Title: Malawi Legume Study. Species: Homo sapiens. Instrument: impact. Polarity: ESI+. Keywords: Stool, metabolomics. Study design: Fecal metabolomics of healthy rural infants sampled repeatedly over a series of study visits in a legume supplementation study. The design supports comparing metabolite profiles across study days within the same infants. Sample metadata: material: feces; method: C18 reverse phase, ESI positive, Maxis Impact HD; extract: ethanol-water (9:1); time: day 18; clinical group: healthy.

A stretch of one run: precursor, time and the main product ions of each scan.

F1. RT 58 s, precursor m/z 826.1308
149.014 [7.0]
159.091 [5.1]
185.033 [7.0]
188.071 [27.5]
196.998 [9.9]
205.097 [17.0]
206.095 [6.6]
215.021 [6.2]
215.113 [6.4]
254.926 [5.5]
266.908 [6.4]
323.817 [5.7]
339.345 [5.3]
349.967 [8.1]
386.442 [7.3]
415.963 [6.4]
416.891 [6.2]
477.546 [6.6]
478.006 [10.1]
520.661 [7.5]
540.002 [5.9]
541.520 [6.6]
551.931 [9.0]
622.030 [100.0]
622.943 [5.5]
623.027 [19.2]
628.925 [6.8]
643.997 [10.1]
645.101 [6.2]
662.862 [5.5]
673.463 [7.0]
706.010 [8.4]
724.912 [7.0]
734.875 [7.0]
750.591 [6.2]
814.959 [6.2]

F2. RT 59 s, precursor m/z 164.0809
84.959 [18.1]
101.985 [17.2]
105.032 [100.0]
106.018 [19.8]
131.028 [32.7]
139.989 [13.8]
140.032 [26.7]
147.029 [23.3]
147.044 [22.4]
147.072 [34.5]
153.053 [29.3]

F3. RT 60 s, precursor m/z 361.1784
95.066 [3.9]
105.014 [4.3]
105.034 [27.7]
135.038 [5.7]
140.983 [4.9]
146.046 [3.7]
160.018 [5.1]
163.074 [100.0]
164.084 [10.7]
170.112 [3.9]
171.073 [4.3]
187.091 [5.3]
211.072 [5.1]
215.030 [4.9]
225.108 [4.9]
241.965 [5.1]
266.866 [3.7]
277.078 [3.7]
339.001 [7.4]
352.013 [3.1]
358.289 [3.7]

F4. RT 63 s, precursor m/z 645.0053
123.077 [22.1]
149.060 [72.5]
209.081 [17.6]
273.064 [28.2]
304.098 [17.6]
315.130 [15.3]
332.161 [16.8]
336.863 [20.6]
337.114 [24.4]
342.205 [19.1]
345.195 [18.3]
359.059 [17.6]
365.129 [17.6]
376.215 [19.1]
378.965 [16.8]
379.847 [17.6]
423.195 [21.4]
426.977 [22.9]
438.985 [15.3]
454.947 [26.0]
468.487 [16.8]
471.307 [18.3]
474.418 [18.3]
475.012 [16.8]
476.824 [18.3]
509.007 [23.7]
510.202 [21.4]
516.211 [16.8]
538.958 [17.6]
546.138 [16.0]
569.482 [17.6]
591.548 [20.6]
623.033 [19.1]
637.200 [26.7]
641.084 [16.8]
645.015 [100.0]

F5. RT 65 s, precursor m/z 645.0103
105.038 [43.8]
146.057 [19.6]
149.059 [25.0]
150.064 [20.5]
192.879 [25.9]
221.067 [22.3]
245.920 [25.9]
249.046 [28.6]
286.118 [30.3]
311.056 [22.3]
315.122 [16.1]
321.944 [20.5]
322.011 [20.5]
332.152 [15.2]
333.125 [24.1]
337.091 [17.0]
337.119 [22.3]
401.046 [21.4]
417.101 [17.0]
428.004 [14.3]
431.501 [14.3]
467.036 [15.2]
475.432 [16.1]
518.006 [27.7]
535.995 [33.9]
559.076 [23.2]
590.809 [17.0]
609.303 [17.0]
615.792 [17.0]
622.047 [20.5]
632.691 [25.9]
642.986 [23.2]
645.009 [100.0]

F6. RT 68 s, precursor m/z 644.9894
150.062 [100.0]
160.029 [32.1]
197.011 [39.6]
266.025 [64.2]
308.883 [41.5]
310.997 [39.6]
315.123 [86.7]
331.041 [35.8]
333.059 [47.2]
350.989 [45.3]
391.866 [35.8]
415.982 [41.5]
457.088 [64.2]
457.890 [54.7]
464.763 [39.6]
479.146 [34.0]
501.016 [58.5]
506.803 [49.1]
511.113 [37.7]
520.835 [47.2]
527.038 [43.4]
543.861 [49.1]
545.121 [32.1]
602.157 [67.9]
614.426 [54.7]
641.508 [75.5]

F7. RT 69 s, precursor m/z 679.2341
174.038 [3.3]
223.065 [2.2]
272.972 [2.5]
320.034 [2.3]
337.104 [46.5]
338.107 [12.3]
356.007 [2.9]
365.136 [100.0]
365.763 [2.1]
366.022 [3.7]
366.144 [23.9]
367.138 [3.3]
391.088 [2.8]
398.148 [2.3]
417.002 [2.3]
420.906 [2.1]
467.500 [2.5]
493.925 [2.6]
511.191 [2.6]
551.319 [2.4]
554.896 [2.4]
568.205 [3.0]
572.807 [2.6]

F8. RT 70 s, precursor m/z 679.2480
140.070 [3.1]
214.986 [2.6]
231.090 [3.7]
247.310 [2.5]
249.037 [2.3]
274.959 [2.0]
303.943 [2.7]
313.233 [3.9]
337.063 [3.0]
337.104 [48.1]
338.058 [2.4]
338.108 [6.7]
339.112 [2.3]
355.076 [2.2]
359.658 [2.0]
364.289 [2.3]
365.135 [100.0]
366.075 [2.8]
366.148 [28.2]
367.150 [2.7]
371.217 [2.3]
393.803 [2.2]
418.846 [2.1]
455.555 [2.8]
459.942 [2.3]
506.866 [2.6]
509.031 [2.0]
548.940 [2.5]
569.518 [2.0]
622.031 [5.0]
677.165 [2.7]

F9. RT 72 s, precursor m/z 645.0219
149.058 [100.0]
197.012 [33.3]
215.023 [25.0]
216.040 [38.9]
272.933 [25.0]
285.057 [25.0]
304.851 [25.0]
315.064 [52.8]
315.142 [38.9]
320.992 [44.4]
333.135 [31.9]
333.213 [30.5]
335.911 [40.3]
337.105 [87.5]
366.128 [37.5]
367.186 [34.7]
371.987 [27.8]
374.981 [31.9]
386.015 [29.2]
399.076 [31.9]
407.058 [31.9]
422.972 [33.3]
430.847 [30.5]
435.843 [51.4]
456.809 [31.9]
463.998 [26.4]
470.344 [25.0]
498.972 [25.0]
512.785 [33.3]
526.068 [37.5]
526.402 [31.9]
527.167 [25.0]
584.310 [33.3]
584.914 [25.0]
599.819 [25.0]
639.037 [47.2]

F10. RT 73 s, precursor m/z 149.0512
77.040 [4.5]
80.947 [4.5]
84.957 [4.2]
95.051 [4.9]
105.032 [100.0]
106.035 [2.9]
107.036 [4.3]
107.082 [4.9]
113.963 [3.3]
125.008 [6.2]

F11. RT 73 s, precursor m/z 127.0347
81.033 [46.8]
84.960 [100.0]
85.964 [35.1]
102.973 [54.6]
109.027 [74.1]

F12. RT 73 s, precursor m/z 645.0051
149.057 [100.0]
178.869 [18.3]
186.953 [13.3]
188.973 [18.3]
197.016 [29.2]
242.927 [19.2]
249.961 [14.2]
287.080 [16.7]
297.008 [28.3]
315.129 [17.5]
332.150 [13.3]
337.085 [40.8]
404.068 [15.8]
409.952 [20.0]
417.084 [26.7]
437.102 [16.7]
461.124 [15.8]
484.927 [19.2]
492.723 [15.0]
508.497 [22.5]
519.008 [15.8]
536.996 [13.3]
550.624 [13.3]
557.120 [20.8]
621.962 [29.2]
640.995 [16.7]
